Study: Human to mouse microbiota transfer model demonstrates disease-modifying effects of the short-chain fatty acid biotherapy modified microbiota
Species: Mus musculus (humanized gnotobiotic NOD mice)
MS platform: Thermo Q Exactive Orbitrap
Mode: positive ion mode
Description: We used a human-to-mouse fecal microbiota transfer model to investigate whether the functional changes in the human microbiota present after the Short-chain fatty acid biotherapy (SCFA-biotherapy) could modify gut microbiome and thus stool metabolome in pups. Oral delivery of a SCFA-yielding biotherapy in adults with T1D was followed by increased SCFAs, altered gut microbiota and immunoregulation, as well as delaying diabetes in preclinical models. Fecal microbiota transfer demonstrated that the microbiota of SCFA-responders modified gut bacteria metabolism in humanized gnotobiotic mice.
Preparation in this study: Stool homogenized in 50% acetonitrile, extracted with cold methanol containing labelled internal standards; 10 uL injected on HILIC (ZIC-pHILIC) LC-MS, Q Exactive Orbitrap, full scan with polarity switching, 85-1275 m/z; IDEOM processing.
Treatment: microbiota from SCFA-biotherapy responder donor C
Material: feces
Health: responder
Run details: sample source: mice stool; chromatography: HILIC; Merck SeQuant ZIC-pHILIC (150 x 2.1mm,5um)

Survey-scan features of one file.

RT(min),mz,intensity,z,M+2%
20.47,162.9294,1.5e6,-,-
20.47,92.0419,1.2e6,-,-
20.48,152.0772,1.4e6,-,-
20.50,338.2212,4.4e6,-,-
20.50,200.1890,3.5e6,-,-
20.50,364.2443,2.8e6,-,-
20.50,179.1181,2.6e6,-,-
20.50,199.1808,2.4e6,-,-
20.50,340.1389,2.3e6,-,-
20.50,366.2028,1.8e6,-,-
20.50,138.0918,1.7e6,-,-
20.50,188.1760,1.6e6,-,-
20.50,242.1501,1.4e6,-,-
20.51,97.9914,5.6e6,-,-
20.51,296.1606,2.1e6,-,-
20.51,373.1730,1.5e6,-,-
20.51,331.1853,1.4e6,-,-
20.53,199.1449,1.8e6,-,-
20.56,312.1916,4.7e6,-,-
20.56,151.6783,3.6e6,-,-
20.56,437.2039,2.9e6,-,-
20.56,305.1500,1.9e6,-,-
20.58,151.5778,4.7e6,-,-
20.58,340.1872,2.9e6,-,-
20.58,104.1165,1.8e6,-,-
20.58,421.2448,1.8e6,-,-
20.58,228.1793,1.2e6,-,-
20.58,367.1857,1.1e6,-,-
20.59,153.1026,4.1e6,-,-
20.59,224.1285,2.9e6,-,-
20.59,151.6720,2.7e6,-,-
20.59,217.1550,2.1e6,-,-
20.59,343.2059,1.8e6,-,-
20.59,276.7281,1.2e6,-,-
20.59,475.3256,1.2e6,-,-
20.61,383.2282,4.8e6,-,-
20.61,123.0406,3.8e6,-,-
20.61,315.1551,3.4e6,-,-
20.61,451.2554,3.1e6,1,-
20.61,293.1605,2.7e6,-,-
20.61,194.1182,2.2e6,1,-
20.62,327.1913,2.7e6,-,-
20.62,387.2494,1.2e6,-,-
20.64,151.6055,4.3e6,-,-
20.64,219.1706,2.0e6,-,-
20.64,191.1393,1.8e6,-,-
20.64,379.2341,1.1e6,-,-
20.65,272.1725,1.7e6,-,-
20.65,104.1015,1.2e6,-,-
20.67,377.2185,5.4e6,1,-
20.67,355.1862,1.1e6,-,-
20.70,407.2291,2.8e6,1,-
20.70,384.2122,1.8e6,-,-
20.70,176.1479,1.3e6,-,-
20.72,341.2189,4.2e6,1,-
20.72,324.1917,2.8e6,-,-
20.72,332.1692,2.1e6,-,-
20.72,251.1394,2.0e6,-,-
20.72,104.0942,1.2e6,-,-
20.73,481.2146,1.7e6,1,-
20.73,409.2448,1.1e6,-,-
20.73,104.1170,1.1e6,-,-
20.75,316.1864,2.6e6,-,-
20.75,371.1814,1.5e6,-,-
20.75,288.1642,1.5e6,-,-
20.75,333.1766,1.2e6,-,-
20.75,361.1760,1.1e6,-,-
20.76,147.1131,2.6e6,-,-
20.76,281.1501,1.9e6,-,-
20.76,345.1655,1.6e6,-,-
20.76,132.1154,1.1e6,-,-
20.78,411.2356,5.2e6,1,-
20.78,416.2036,4.5e6,1,-
20.78,250.1556,3.9e6,-,-
20.78,310.1764,3.3e6,-,-
20.78,249.1813,2.8e6,1,-
20.78,322.1761,2.1e6,-,-
20.78,200.1399,1.4e6,-,-
20.78,278.1867,1.2e6,-,-
20.78,117.5838,1.2e6,-,-
20.80,326.1708,1.5e6,1,-
20.80,104.0960,1.2e6,-,-
20.84,316.1617,2.3e6,-,-
20.86,413.2517,3.2e6,-,-
20.86,431.2622,2.1e6,-,-
20.87,123.0918,5.2e6,-,-
20.87,401.2415,4.7e6,-,-
20.87,352.1869,3.9e6,-,-
20.87,139.0182,3.6e6,-,-
20.87,355.2342,3.2e6,1,-
20.87,272.1972,2.1e6,1,-
20.87,165.1027,1.8e6,-,-
20.87,336.1738,1.4e6,-,-
20.87,120.1022,1.3e6,-,-
20.89,97.9915,4.6e6,-,-
20.91,402.2220,1.9e6,-,-
20.92,283.1655,3.1e6,-,-
20.92,301.1879,3.0e6,-,-
20.92,228.1700,1.3e6,-,-
20.94,298.1882,4.5e6,1,-
20.94,347.1818,4.3e6,-,-
20.94,270.1442,3.4e6,1,-
20.94,287.6693,3.1e6,-,-
20.94,370.1973,2.4e6,1,-
20.94,255.6558,1.7e6,-,-
20.94,146.0814,1.3e6,-,-
20.95,527.2358,1.6e6,1,-
20.95,203.1033,1.0e6,-,-
20.97,303.1687,1.4e6,-,-
20.97,387.2321,1.3e6,-,-
20.97,272.1609,1.2e6,-,-
20.97,391.2161,1.2e6,-,-
20.97,323.1594,1.1e6,-,-
20.97,399.1757,1.1e6,-,-
20.98,382.1976,4.2e6,-,-
20.98,274.2130,4.0e6,1,-
20.98,262.1555,2.7e6,-,-
20.98,353.1865,1.2e6,-,-
21.00,343.1867,4.6e6,-,-
21.00,362.2041,3.0e6,-,-
21.00,134.1178,2.9e6,-,-
21.00,327.2037,2.2e6,-,-
21.00,341.1709,1.9e6,1,-
21.01,224.1400,4.7e6,1,-
21.01,458.2238,3.1e6,-,-
21.01,233.1501,1.1e6,-,-
21.03,301.1395,5.0e6,1,-
21.03,189.1884,1.1e6,-,-
21.05,288.0936,3.4e6,1,-
21.06,130.0865,3.0e6,-,-
21.06,373.1968,1.6e6,-,-
21.08,429.2464,3.7e6,1,-
21.09,254.1500,1.1e6,-,-
21.11,209.1290,5.0e6,-,-
21.11,398.1922,2.9e6,1,-
21.11,297.1448,2.0e6,-,-
21.11,325.1883,1.6e6,-,-
21.12,166.1077,1.9e6,-,-
21.12,244.1655,1.6e6,-,-
21.12,338.1711,1.5e6,-,-
21.12,309.1664,1.3e6,-,-
21.14,317.0975,2.3e6,-,-
21.16,386.1920,1.9e6,-,-
21.17,92.0707,2.6e6,-,-
21.19,284.1597,1.2e6,-,-
21.20,97.9914,4.6e6,-,-
21.20,340.1873,4.6e6,1,-
21.20,266.1611,4.0e6,1,-
21.20,374.1926,4.0e6,1,-
21.20,425.1918,2.7e6,-,-
21.20,265.1120,1.9e6,-,-
21.20,383.1939,1.8e6,-,-
21.20,324.1559,1.8e6,1,-
21.20,106.0864,1.5e6,-,-
21.20,377.1923,1.1e6,-,-
21.20,291.6357,1.1e6,-,-
21.22,347.1949,3.2e6,-,-
21.22,368.1818,2.7e6,1,-
21.22,136.0971,2.1e6,-,-
21.22,239.1195,1.4e6,-,-
21.22,221.1500,1.1e6,-,-
21.25,417.1859,1.7e6,-,-
21.28,330.1670,1.3e6,-,-
21.30,163.1081,2.5e6,-,-
21.30,404.2028,1.4e6,-,-
21.30,161.1289,1.1e6,-,-
21.31,97.9914,4.5e6,-,-
21.31,359.1815,2.5e6,-,-
21.31,296.1603,1.5e6,-,-
21.31,235.1657,1.1e6,-,-
21.33,442.1994,1.2e6,1,-
21.36,331.1497,2.1e6,-,-
21.36,437.2248,1.4e6,1,-
21.36,214.1552,1.4e6,-,-
21.38,327.2031,3.0e6,-,-
21.38,364.1798,2.6e6,-,-
21.39,437.1400,2.0e6,1,-
21.39,275.1507,1.4e6,-,-
21.39,260.1972,1.4e6,-,-
21.39,407.2027,1.2e6,-,-
21.41,97.9914,4.5e6,-,-
21.41,256.1385,1.8e6,-,-
21.41,191.1396,1.4e6,-,-
21.41,465.2090,1.2e6,1,-
21.41,188.1399,1.2e6,-,-
21.41,359.1623,1.1e6,-,-
21.42,229.1549,1.4e6,-,-
21.42,228.1460,1.4e6,-,-
21.44,116.0708,4.3e6,-,-
21.44,236.1763,3.0e6,-,-
21.44,146.1655,1.5e6,-,-
21.44,115.0868,1.2e6,-,-
21.47,259.1406,2.4e6,-,-
21.47,124.0759,1.4e6,-,-
21.50,389.1923,2.4e6,-,-
21.50,237.1239,1.2e6,-,-
21.52,132.1022,1.2e6,-,-
21.52,177.1236,1.2e6,-,-
21.53,360.1649,4.5e6,1,-
21.53,195.1134,3.2e6,-,-
21.53,229.1663,2.5e6,1,-
21.53,194.1392,2.0e6,-,-
21.53,276.1560,2.0e6,-,-
21.53,454.2037,1.9e6,-,-
21.53,141.1138,1.8e6,-,-
21.53,405.1869,1.3e6,-,-
21.53,303.1913,1.2e6,-,-
21.55,164.1286,5.1e6,1,-
21.55,197.1291,4.3e6,1,-
21.55,122.0813,2.6e6,-,-
21.55,318.1769,2.1e6,-,-
21.55,387.2494,1.1e6,-,-
21.55,303.1841,1.1e6,-,-
21.58,399.1881,4.6e6,1,-
21.58,329.1521,2.8e6,-,-
21.58,262.1765,1.5e6,-,-
21.58,406.1333,1.3e6,-,-
21.58,311.1414,1.2e6,1,-
21.58,419.2143,1.1e6,-,-
21.60,407.1293,5.7e6,1,7
21.60,393.1876,1.6e6,1,-
21.61,238.1356,2.4e6,2,-
21.64,343.1983,3.4e6,1,-
21.66,252.1346,4.0e6,1,-
21.66,167.1183,3.5e6,1,-
21.67,273.1565,1.5e6,-,-
21.67,375.1756,1.3e6,-,-
21.69,211.1447,1.8e6,1,-
21.69,423.1982,1.8e6,1,-
21.71,481.2036,2.0e6,1,-
21.71,254.1502,1.7e6,-,-
21.71,144.1022,1.3e6,-,-
21.72,181.1340,5.0e6,1,-
21.72,274.1396,1.6e6,-,-
21.79,376.1718,4.7e6,1,-
21.79,152.0921,3.1e6,-,-
21.79,354.1817,2.6e6,-,-
21.79,126.0552,1.1e6,-,-
21.80,285.1448,3.7e6,1,-
21.83,117.1024,1.4e6,-,-
21.95,214.1084,1.1e6,-,-
21.98,345.1468,2.1e6,-,-
21.98,135.0919,1.9e6,-,-
21.98,453.1351,1.1e6,1,-
21.99,234.1342,3.5e6,1,-
21.99,219.1344,3.4e6,-,-
21.99,271.1291,1.2e6,-,-
21.99,327.1365,1.1e6,1,-
22.01,189.1352,3.1e6,1,-
22.06,379.1710,1.7e6,1,-
22.06,422.1281,1.5e6,-,-
22.06,215.1506,1.3e6,-,-
22.07,303.0818,1.1e6,1,-
22.10,439.1932,2.3e6,1,-
22.12,275.1719,3.2e6,1,-
22.17,129.1025,3.0e6,1,-
22.18,191.0772,1.2e6,-,-
22.20,169.0953,4.3e6,1,-
22.20,191.1032,2.9e6,-,-
22.20,226.0869,1.4e6,-,-
22.20,229.1297,1.1e6,-,-
22.21,155.1274,2.4e6,-,-
22.21,358.2009,2.4e6,1,-
22.23,147.1008,1.3e6,-,-
22.39,241.1188,1.4e6,-,-
22.53,378.1764,3.3e6,-,-
22.84,165.1028,1.5e6,-,-
23.00,235.1083,1.5e6,-,-
23.08,292.1508,2.4e6,-,-
23.40,175.0939,1.3e6,-,-
23.43,158.0927,1.3e6,-,-
23.43,116.0708,1.2e6,-,-
23.45,146.1292,1.4e6,-,-
23.47,197.1012,1.3e6,-,-
23.48,219.1092,2.4e6,-,-
23.48,175.1453,2.3e6,1,-
23.48,175.0988,1.7e6,-,-
23.48,175.0893,1.3e6,-,-
23.50,176.1162,3.0e6,-,-
23.50,386.2072,2.6e6,1,-
23.51,174.1244,1.7e6,-,-
23.56,175.1353,2.1e6,-,-
23.56,175.1069,2.0e6,-,-
23.58,97.9915,4.8e6,-,-
23.58,232.1296,2.5e6,-,-
23.59,214.6224,1.6e6,2,-
23.93,256.1016,5.0e6,1,2
23.99,115.0868,1.9e6,-,-
23.99,167.0820,1.1e6,1,-
24.14,218.1140,2.5e6,1,-
24.59,202.1193,2.0e6,1,-
25.07,97.9915,4.3e6,-,-
25.62,97.9915,4.5e6,-,-
25.65,212.0873,1.1e6,-,-
26.42,97.9915,4.6e6,-,-
26.50,172.1086,2.0e6,-,-
26.97,250.0516,1.1e6,1,-
27.07,234.0776,4.1e6,-,-
27.10,317.1727,3.2e6,1,3
27.10,161.0969,2.1e6,1,-
27.10,277.1803,1.4e6,1,-
27.11,165.0551,3.1e6,1,-
27.11,183.0658,2.2e6,1,-
27.11,294.2068,1.6e6,1,-
27.11,221.1177,1.6e6,1,-
27.11,312.2174,1.5e6,1,-
27.11,104.0708,1.3e6,-,-
27.11,203.1074,1.2e6,1,-
27.13,196.9550,1.7e6,-,-
27.14,296.2226,1.4e6,1,-
27.14,274.9323,1.2e6,-,-
27.16,171.1133,2.6e6,1,-
27.16,102.0915,2.2e6,1,-
27.28,214.0913,4.4e6,-,-
27.28,194.1182,2.1e6,-,-
27.36,349.2653,1.2e6,2,-
27.39,238.1807,1.4e6,-,-
27.39,192.1388,1.3e6,-,-
27.41,223.0971,3.2e6,1,-
27.41,209.1652,1.5e6,-,-
27.41,304.2485,1.3e6,-,-
27.41,295.2382,1.1e6,-,-
27.41,100.0758,1.1e6,-,-
27.41,199.1699,1.0e6,-,-
27.42,144.1386,3.7e6,-,-
27.42,343.1542,2.2e6,1,-
27.44,158.1543,4.6e6,-,-
27.44,149.0237,4.3e6,-,-
27.44,177.0551,3.1e6,-,-
27.44,172.1336,2.4e6,-,-
27.44,234.1855,1.6e6,-,-
27.45,497.3382,4.3e6,-,-
27.45,228.1962,4.3e6,-,-
27.45,400.2446,3.9e6,-,-
27.45,279.1592,3.2e6,1,-
27.45,360.1814,2.2e6,-,-
27.45,220.1337,1.7e6,-,-
27.45,114.0915,1.6e6,-,-
27.45,343.2952,1.4e6,-,-
27.45,393.3122,1.4e6,-,-
27.45,238.1444,1.4e6,-,-
27.45,253.1917,1.3e6,-,-
27.45,243.2070,1.2e6,-,-
27.45,155.1182,1.2e6,-,-
27.47,278.2133,3.3e6,-,-
27.47,208.1702,1.1e6,-,-
27.47,272.2590,1.1e6,-,-
27.47,164.0791,1.1e6,-,-
27.48,222.1493,3.5e6,1,-
27.50,383.2177,2.8e6,-,-
27.50,172.1700,2.6e6,1,-
27.50,498.3428,1.4e6,-,-
27.50,254.1754,1.1e6,-,-
27.53,227.6776,3.0e6,-,-
27.53,331.2545,2.9e6,-,-
27.53,228.2324,1.6e6,-,-
27.53,207.1596,1.1e6,-,-
27.53,85.0640,1.1e6,-,-
27.54,472.3777,2.1e6,-,-
27.57,340.2942,1.5e6,-,-
27.57,340.1908,1.5e6,-,-
27.57,405.1995,1.2e6,-,-
27.57,453.3972,1.0e6,-,-
27.59,341.7643,5.3e6,-,-
27.59,701.4945,3.2e6,-,-
27.59,217.1077,2.1e6,-,-
27.59,234.1339,1.0e6,-,-
27.61,475.3257,2.5e6,-,-
27.61,316.1891,1.4e6,-,-
27.61,340.2041,1.3e6,-,-
27.62,229.1818,1.1e6,-,-
27.65,225.1966,2.9e6,-,-
27.68,340.2167,2.7e6,2,-
27.68,351.7519,1.8e6,2,-
27.68,180.1025,1.3e6,-,-
27.70,340.2262,2.0e6,-,-
27.71,340.3158,1.4e6,2,-
27.79,198.0049,1.3e6,-,-
27.79,340.3277,1.1e6,-,-
28.02,340.1922,1.9e6,2,-
28.19,340.1798,1.1e6,-,-
28.25,112.0871,1.6e6,-,-
28.27,340.1913,1.4e6,-,-
28.28,331.7557,1.3e6,-,-
28.33,702.4960,1.4e6,-,-
28.33,682.5201,1.3e6,-,-
28.34,351.2506,4.3e6,-,-
28.41,340.3031,2.1e6,2,-
28.47,340.3158,1.5e6,2,-
28.48,340.1915,1.4e6,-,-
29.31,151.0328,1.6e6,-,-
